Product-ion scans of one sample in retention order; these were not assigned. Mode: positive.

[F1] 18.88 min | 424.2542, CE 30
61.0032 = 587
88.1118 = 844
89.0592 = 958
239.1500 = 1000
273.2643 = 613
307.2281 = 632

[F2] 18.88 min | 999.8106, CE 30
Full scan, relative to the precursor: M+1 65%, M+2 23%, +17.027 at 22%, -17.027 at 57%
170.1408 = 916
281.8653 = 837
617.2520 = 972
638.0973 = 1000

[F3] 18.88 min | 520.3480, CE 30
59.0603 = 381
88.1120 = 1000
102.1273 = 719
283.0916 = 298
406.3260 = 379

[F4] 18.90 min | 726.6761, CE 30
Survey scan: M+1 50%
88.1125 = 1000
106.1304 = 686
144.1604 = 698
435.3492 = 771

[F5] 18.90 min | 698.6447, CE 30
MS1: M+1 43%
86.9745 = 1000
174.1682 = 955
591.2386 = 940

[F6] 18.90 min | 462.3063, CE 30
59.0603 = 253
88.1121 = 1000
102.1274 = 458
127.1115 = 276
275.9367 = 330

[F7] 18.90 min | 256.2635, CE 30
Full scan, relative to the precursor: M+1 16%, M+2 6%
70.0721 = 121
104.1287 = 118
120.0076 = 138
159.1255 = 126
194.0104 = 177
256.2630 = 1000

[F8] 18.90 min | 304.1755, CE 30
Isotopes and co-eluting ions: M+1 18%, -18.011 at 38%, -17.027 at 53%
53.5234 = 951
73.0704 = 1000
93.5578 = 906
114.3353 = 947
147.7437 = 952

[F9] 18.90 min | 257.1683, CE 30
66.0993 = 137
66.2268 = 178
70.8745 = 149
84.8286 = 154
98.6347 = 191
119.2170 = 185
257.1682 = 1000

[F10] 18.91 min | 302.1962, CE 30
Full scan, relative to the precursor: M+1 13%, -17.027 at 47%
183.8783 = 1000

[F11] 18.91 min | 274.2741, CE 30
81.0224 = 187
165.1235 = 172
193.1218 = 222
262.1147 = 164
274.2731 = 1000

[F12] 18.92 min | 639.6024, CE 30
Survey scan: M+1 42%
74.5411 = 374
80.6410 = 312
84.5272 = 391
88.1125 = 409
97.1782 = 329
102.8222 = 314
105.8892 = 323
169.6346 = 314
200.5257 = 347
621.6390 = 1000

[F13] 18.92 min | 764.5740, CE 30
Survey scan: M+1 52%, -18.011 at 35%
102.1275 = 1000
188.1372 = 65
281.0631 = 57
682.2766 = 73

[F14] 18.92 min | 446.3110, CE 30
59.0603 = 203
88.1119 = 1000
102.1277 = 455
148.0736 = 151

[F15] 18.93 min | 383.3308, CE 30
62.4306 = 204
63.7514 = 193
71.0850 = 200
77.2772 = 177
159.7805 = 168
383.3293 = 1000

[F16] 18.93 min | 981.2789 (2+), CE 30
169.9359 = 668
240.6227 = 720
359.0316 = 1000
526.9188 = 701
1472.9089 = 789

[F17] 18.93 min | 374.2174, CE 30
88.1120 = 1000
118.1225 = 304

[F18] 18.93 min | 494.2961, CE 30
67.0260 = 413
88.1116 = 802
94.9867 = 426
102.1276 = 1000
325.9057 = 461

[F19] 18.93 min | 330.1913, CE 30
63.8268 = 442
73.1941 = 474
88.1121 = 1000
105.3922 = 512
110.8139 = 488

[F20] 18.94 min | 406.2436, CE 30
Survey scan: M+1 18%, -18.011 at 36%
55.6460 = 204
88.1117 = 1000
95.3365 = 197
99.5009 = 222
101.0593 = 244
103.2846 = 199
141.8183 = 202

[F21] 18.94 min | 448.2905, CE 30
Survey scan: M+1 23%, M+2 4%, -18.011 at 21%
59.0602 = 227
88.1119 = 1000
118.1225 = 95
206.0151 = 97

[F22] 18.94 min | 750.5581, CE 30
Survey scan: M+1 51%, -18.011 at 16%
88.1120 = 1000
97.0653 = 31
205.9223 = 30
440.2870 = 30
692.9712 = 29

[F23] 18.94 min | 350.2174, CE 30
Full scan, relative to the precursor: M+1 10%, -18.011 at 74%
74.7185 = 801
81.2751 = 779
112.0021 = 1000
114.6207 = 842
224.0667 = 831
293.8288 = 852

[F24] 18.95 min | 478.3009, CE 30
59.0602 = 29
88.1119 = 1000
97.0646 = 23
102.1276 = 20

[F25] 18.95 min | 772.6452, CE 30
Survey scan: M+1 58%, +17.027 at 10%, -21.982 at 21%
184.0733 = 1000
307.8364 = 344
505.4275 = 731
515.4088 = 425

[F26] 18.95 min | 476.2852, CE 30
74.0963 = 299
88.1121 = 1000
144.9506 = 328
200.8874 = 282

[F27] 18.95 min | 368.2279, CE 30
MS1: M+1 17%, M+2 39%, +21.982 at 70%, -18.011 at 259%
54.4389 = 786
87.2662 = 956
94.4900 = 1000
98.9678 = 898
125.2162 = 997
192.6918 = 897
201.8217 = 908

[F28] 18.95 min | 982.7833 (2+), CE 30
180.2326 = 157
282.2789 = 1000
310.3101 = 761
472.3818 = 149
529.0274 = 134
575.4995 = 138
603.5375 = 356
615.1910 = 132
1791.3597 = 137

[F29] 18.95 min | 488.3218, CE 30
59.0606 = 283
88.1122 = 1000
102.1277 = 402
330.0695 = 251

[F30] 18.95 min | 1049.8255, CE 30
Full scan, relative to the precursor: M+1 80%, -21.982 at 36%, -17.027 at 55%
209.0410 = 893
387.5868 = 763
418.2943 = 943
694.7418 = 1000

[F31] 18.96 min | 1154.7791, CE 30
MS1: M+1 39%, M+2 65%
230.4696 = 887
256.4857 = 1000

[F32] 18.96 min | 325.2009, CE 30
120.1570 = 1000
136.1550 = 841
138.8636 = 865
161.8929 = 915

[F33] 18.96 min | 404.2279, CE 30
50.9850 = 133
74.0965 = 184
88.1120 = 1000
99.0445 = 176

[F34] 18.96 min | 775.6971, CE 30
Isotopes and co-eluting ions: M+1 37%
94.1316 = 1000
152.3429 = 983
584.4621 = 930
662.7482 = 911

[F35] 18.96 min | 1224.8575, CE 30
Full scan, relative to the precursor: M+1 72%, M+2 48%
419.1974 = 856
441.7514 = 1000
488.1105 = 784
538.5861 = 763
709.0318 = 921
953.8496 = 753

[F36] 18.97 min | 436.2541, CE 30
71.0854 = 99
74.0959 = 49
130.8314 = 46
149.0232 = 1000
167.0344 = 153

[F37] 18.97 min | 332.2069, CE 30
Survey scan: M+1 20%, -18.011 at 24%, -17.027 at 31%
53.0715 = 439
59.2181 = 394
60.6099 = 414
88.1119 = 1000
164.6225 = 383
254.5112 = 350

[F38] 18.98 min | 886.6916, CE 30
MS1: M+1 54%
131.0856 = 1000
159.1174 = 684
184.0739 = 910
201.1661 = 720
267.2089 = 804
304.7220 = 806
365.0768 = 687
567.4460 = 845

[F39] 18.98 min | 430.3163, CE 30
50.9767 = 169
88.1122 = 1000
90.2007 = 183
117.7168 = 181
140.5899 = 159
249.4789 = 169
290.8283 = 175

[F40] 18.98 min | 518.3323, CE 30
59.0604 = 399
59.9196 = 345
88.1119 = 1000
102.1276 = 669
407.7788 = 383

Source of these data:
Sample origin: Caenorhabditis elegans
MS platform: Thermo Orbitrap ID-X Tribrid
Medium: NGM plates with OP50, 51 mM NaCl
Material: whole worms (day 1 adults)
Method: positive mode lipidomics, C18
Genotype: osm-8(dr170) mutant
Time: day 1 adult
Sample: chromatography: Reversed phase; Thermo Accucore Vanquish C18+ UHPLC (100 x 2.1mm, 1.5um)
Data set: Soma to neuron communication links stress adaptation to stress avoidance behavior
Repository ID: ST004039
